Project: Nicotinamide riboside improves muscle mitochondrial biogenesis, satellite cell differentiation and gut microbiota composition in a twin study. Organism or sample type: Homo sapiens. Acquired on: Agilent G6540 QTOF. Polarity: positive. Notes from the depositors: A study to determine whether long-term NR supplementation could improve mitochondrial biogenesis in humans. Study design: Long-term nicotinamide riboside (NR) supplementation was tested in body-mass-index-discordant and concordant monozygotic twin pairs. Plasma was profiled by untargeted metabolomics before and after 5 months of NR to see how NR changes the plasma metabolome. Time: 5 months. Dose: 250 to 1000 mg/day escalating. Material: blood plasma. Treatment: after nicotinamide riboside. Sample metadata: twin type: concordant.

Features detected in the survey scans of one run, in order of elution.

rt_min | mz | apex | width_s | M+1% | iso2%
11.43 | 133.076 | 4.8e2 | 12 | - | -
11.43 | 466.372 | 4.8e2 | 9 | - | -
11.43 | 268.227 | 4.0e2 | 11 | - | -
11.44 | 92.933 | 7.4e2 | 12 | - | -
11.44 | 255.207 | 5.4e2 | 8 | - | -
11.44 | 124.039 | 5.4e2 | 26 | - | -
11.44 | 288.254 | 3.9e2 | 10 | - | -
11.45 | 226.159 | 2.2e3 | 84 | - | -
11.45 | 181.168 | 5.9e2 | 5 | - | -
11.46 | 239.082 | 1.1e3 | 24 | - | -
11.46 | 422.349 | 5.4e2 | 24 | - | -
11.46 | 508.544 | 4.7e2 | 32 | - | -
11.46 | 298.046 | 4.4e2 | 5 | - | -
11.46 | 242.218 | 3.9e2 | 9 | - | -
11.47 | 538.537 | 1.2e3 | 18 | - | -
11.47 | 410.348 | 5.5e2 | 23 | - | -
11.47 | 462.321 | 5.0e2 | 23 | - | -
11.48 | 213.143 | 8.2e2 | 7 | - | -
11.48 | 208.168 | 5.3e2 | 4 | - | -
11.48 | 366.320 | 4.2e2 | 5 | - | -
11.48 | 382.335 | 4.1e2 | 18 | - | -
11.48 | 272.226 | 4.1e2 | 9 | - | -
11.49 | 351.328 | 8.5e2 | 12 | - | -
11.49 | 251.187 | 5.7e2 | 9 | - | -
11.49 | 172.133 | 5.5e2 | 14 | - | -
11.49 | 223.989 | 4.4e2 | 10 | - | -
11.50 | 440.361 | 4.6e2 | 9 | - | -
11.50 | 673.525 | 4.5e2 | 7 | - | -
11.51 | 601.474 | 5.1e2 | 15 | - | -
11.51 | 163.132 | 4.3e2 | 12 | - | -
11.52 | 235.133 | 6.1e2 | 10 | - | -
11.52 | 183.102 | 5.4e2 | 8 | - | -
11.52 | 484.408 | 4.4e2 | 24 | - | -
11.52 | 484.344 | 4.0e2 | 9 | - | -
11.52 | 359.095 | 3.8e2 | 10 | - | -
11.53 | 547.399 | 5.4e2 | 13 | - | -
11.53 | 142.122 | 4.7e2 | 20 | - | -
11.53 | 508.546 | 4.6e2 | 9 | - | -
11.54 | 309.297 | 8.1e2 | 10 | - | -
11.54 | 454.373 | 6.9e2 | 5 | - | -
11.54 | 672.524 | 5.9e2 | 20 | - | -
11.54 | 149.023 | 5.1e2 | 14 | - | -
11.54 | 166.123 | 3.8e2 | 3 | - | -
11.55 | 262.254 | 8.5e2 | 14 | - | -
11.55 | 300.201 | 5.5e2 | 8 | - | -
11.55 | 290.285 | 4.7e2 | 6 | - | -
11.56 | 316.322 | 1.1e3 | 20 | - | -
11.56 | 193.142 | 1.1e3 | 9 | - | -
11.56 | 239.080 | 1.0e3 | 6 | - | -
11.56 | 325.198 | 4.9e2 | 4 | - | -
11.56 | 172.096 | 4.3e2 | 13 | - | -
11.56 | 211.175 | 4.2e2 | 10 | - | -
11.56 | 732.546 | 3.9e2 | 45 | - | -
11.57 | 251.183 | 5.6e2 | 6 | - | -
11.57 | 629.500 | 5.4e2 | 10 | - | -
11.57 | 528.429 | 4.7e2 | 4 | - | -
11.57 | 199.180 | 4.1e2 | 8 | - | -
11.58 | 289.294 | 6.8e2 | 19 | - | -
11.58 | 280.239 | 5.4e2 | 7 | - | -
11.58 | 341.135 | 5.4e2 | 4 | - | -
11.58 | 109.100 | 4.0e2 | 7 | - | -
11.58 | 466.375 | 3.8e2 | 9 | - | -
11.60 | 243.207 | 8.2e2 | 24 | - | -
11.60 | 365.344 | 6.4e2 | 35 | - | -
11.60 | 319.285 | 6.2e2 | 15 | - | -
11.60 | 410.348 | 6.1e2 | 9 | - | -
11.60 | 369.348 | 5.4e2 | 12 | - | -
11.60 | 344.229 | 4.6e2 | 11 | - | -
11.61 | 223.219 | 4.8e2 | 7 | - | -
11.61 | 572.458 | 4.6e2 | 7 | - | -
11.61 | 123.055 | 4.3e2 | 4 | - | -
11.61 | 64.927 | 4.0e2 | 15 | - | -
11.62 | 226.123 | 6.6e2 | 19 | - | -
11.62 | 312.160 | 5.8e2 | 8 | - | -
11.62 | 243.134 | 5.3e2 | 7 | - | -
11.62 | 256.178 | 5.0e2 | 5 | - | -
11.62 | 392.343 | 4.3e2 | 5 | - | -
11.62 | 273.255 | 3.8e2 | 6 | - | -
11.63 | 89.059 | 5.5e2 | 6 | - | -
11.63 | 208.168 | 5.3e2 | 3 | - | -
11.63 | 703.535 | 4.6e2 | 13 | - | -
11.64 | 92.933 | 4.1e2 | 14 | - | -
11.65 | 234.100 | 6.8e2 | 5 | - | -
11.65 | 214.142 | 4.4e2 | 3 | - | -
11.65 | 300.291 | 4.1e2 | 5 | - | -
11.66 | 283.176 | 6.3e2 | 39 | - | -
11.66 | 181.169 | 6.1e2 | 9 | - | -
11.66 | 224.129 | 5.5e2 | 16 | - | -
11.67 | 309.298 | 8.4e2 | 30 | - | -
11.67 | 223.180 | 5.9e2 | 7 | - | -
11.67 | 133.076 | 4.4e2 | 6 | - | -
11.67 | 563.465 | 3.9e2 | 10 | - | -
11.68 | 266.223 | 1.1e3 | 13 | - | -
11.68 | 125.090 | 1.0e3 | 9 | - | -
11.68 | 214.180 | 8.7e2 | 47 | - | -
11.68 | 528.420 | 6.1e2 | 5 | - | -
11.68 | 355.334 | 3.8e2 | 6 | - | -
11.68 | 268.226 | 3.7e2 | 6 | - | -
11.69 | 334.309 | 8.0e2 | 20 | - | -
11.69 | 394.314 | 5.8e2 | 7 | - | -
11.69 | 343.294 | 5.4e2 | 20 | - | -
11.69 | 123.055 | 4.7e2 | 12 | - | -
11.69 | 341.133 | 4.0e2 | 3 | - | -
11.69 | 183.100 | 3.9e2 | 4 | - | -
11.70 | 206.191 | 8.7e2 | 16 | - | -
11.70 | 230.175 | 8.5e2 | 11 | - | -
11.70 | 440.380 | 5.1e2 | 30 | - | -
11.70 | 256.173 | 4.9e2 | 10 | - | -
11.70 | 167.154 | 4.6e2 | 21 | - | -
11.71 | 229.198 | 1.3e3 | 15 | - | -
11.71 | 251.156 | 8.5e2 | 6 | - | -
11.71 | 309.294 | 5.0e2 | 6 | - | -
11.71 | 288.253 | 4.1e2 | 21 | - | -
11.71 | 283.280 | 4.1e2 | 12 | - | -
11.71 | 153.101 | 3.8e2 | 7 | - | -
11.71 | 61.039 | 3.8e2 | 6 | - | -
11.72 | 198.158 | 5.1e2 | 7 | - | -
11.72 | 313.328 | 5.1e2 | 27 | - | -
11.72 | 294.207 | 3.8e2 | 6 | - | -
11.73 | 358.092 | 1.1e3 | 49 | - | -
11.73 | 208.132 | 6.9e2 | 4 | - | -
11.73 | 256.226 | 4.8e2 | 14 | - | -
11.73 | 172.132 | 4.3e2 | 11 | - | -
11.73 | 290.285 | 4.3e2 | 4 | - | -
11.73 | 222.152 | 4.3e2 | 4 | - | -
11.73 | 211.142 | 4.3e2 | 3 | - | -
11.73 | 440.372 | 4.2e2 | 7 | - | -
11.73 | 379.323 | 4.2e2 | 6 | - | -
11.73 | 116.070 | 4.0e2 | 7 | - | -
11.74 | 208.167 | 4.6e2 | 5 | - | -
11.74 | 356.317 | 4.3e2 | 13 | - | -
11.75 | 394.165 | 1.0e3 | 18 | - | -
11.75 | 213.142 | 8.4e2 | 4 | - | -
11.75 | 385.347 | 6.0e2 | 7 | - | -
11.75 | 297.242 | 5.8e2 | 20 | - | -
11.75 | 356.077 | 5.4e2 | 16 | - | -
11.75 | 149.023 | 4.7e2 | 15 | - | -
11.75 | 144.137 | 4.1e2 | 6 | - | -
11.76 | 454.375 | 6.0e2 | 9 | - | -
11.76 | 319.288 | 5.4e2 | 5 | - | -
11.76 | 306.278 | 5.4e2 | 31 | - | -
11.76 | 629.500 | 4.6e2 | 43 | - | -
11.76 | 267.230 | 4.4e2 | 4 | - | -
11.76 | 689.521 | 4.0e2 | 15 | - | -
11.76 | 182.136 | 3.8e2 | 7 | - | -
11.77 | 223.215 | 5.7e2 | 5 | - | -
11.77 | 426.365 | 4.9e2 | 5 | - | -
11.77 | 152.101 | 4.4e2 | 5 | - | -
11.77 | 716.550 | 4.0e2 | 27 | - | -
11.78 | 406.200 | 6.7e2 | 10 | - | -
11.78 | 251.185 | 6.1e2 | 17 | - | -
11.78 | 156.138 | 5.2e2 | 8 | - | -
11.78 | 147.056 | 4.3e2 | 18 | - | -
11.78 | 169.091 | 4.0e2 | 7 | - | -
11.79 | 266.225 | 6.4e2 | 8 | - | -
11.79 | 223.987 | 5.9e2 | 5 | - | -
11.79 | 311.183 | 3.9e2 | 8 | - | -
11.79 | 558.444 | 3.9e2 | 6 | - | -
11.80 | 138.102 | 5.1e2 | 8 | - | -
11.81 | 547.395 | 5.1e2 | 13 | - | -
11.81 | 211.170 | 4.6e2 | 9 | - | -
11.81 | 453.346 | 4.6e2 | 6 | - | -
11.81 | 222.150 | 4.3e2 | 5 | - | -
11.82 | 322.284 | 9.2e2 | 32 | - | -
11.82 | 228.229 | 6.3e2 | 5 | - | -
11.82 | 198.185 | 6.0e2 | 13 | - | -
11.82 | 100.112 | 5.8e2 | 4 | - | -
11.82 | 244.264 | 5.7e2 | 22 | - | -
11.82 | 257.225 | 5.4e2 | 9 | - | -
11.82 | 349.294 | 4.6e2 | 21 | - | -
11.82 | 197.126 | 4.2e2 | 7 | - | -
11.82 | 89.069 | 3.7e2 | 6 | - | -
11.83 | 242.221 | 1.0e3 | 16 | - | -
11.83 | 290.284 | 6.5e2 | 6 | - | -
11.83 | 128.107 | 5.9e2 | 48 | - | -
11.83 | 422.352 | 5.0e2 | 4 | - | -
11.83 | 142.122 | 4.6e2 | 16 | - | -
11.83 | 298.247 | 4.2e2 | 16 | - | -
11.83 | 572.460 | 4.0e2 | 6 | - | -
11.83 | 456.355 | 3.7e2 | 7 | - | -
11.84 | 167.117 | 7.6e2 | 16 | - | -
11.84 | 176.144 | 5.6e2 | 32 | - | -
11.84 | 181.170 | 4.8e2 | 6 | - | -
11.84 | 171.149 | 4.6e2 | 19 | - | -
11.84 | 172.097 | 4.5e2 | 7 | - | -
11.84 | 107.070 | 4.3e2 | 5 | - | -
11.84 | 183.137 | 3.7e2 | 6 | - | -
11.85 | 243.209 | 7.6e2 | 14 | - | -
11.85 | 237.232 | 7.4e2 | 6 | - | -
11.85 | 283.179 | 5.0e2 | 3 | - | -
11.85 | 528.427 | 4.6e2 | 9 | - | -
11.86 | 112.039 | 6.9e2 | 9 | - | -
11.86 | 124.039 | 6.5e2 | 14 | - | -
11.86 | 352.316 | 3.8e2 | 6 | - | -
11.87 | 277.199 | 7.8e2 | 34 | - | -
11.87 | 157.170 | 5.9e2 | 21 | - | -
11.87 | 223.218 | 4.7e2 | 5 | - | -
11.87 | 708.510 | 4.2e2 | 24 | - | -
11.87 | 230.178 | 4.0e2 | 11 | - | -
11.88 | 234.097 | 8.1e2 | 18 | - | -
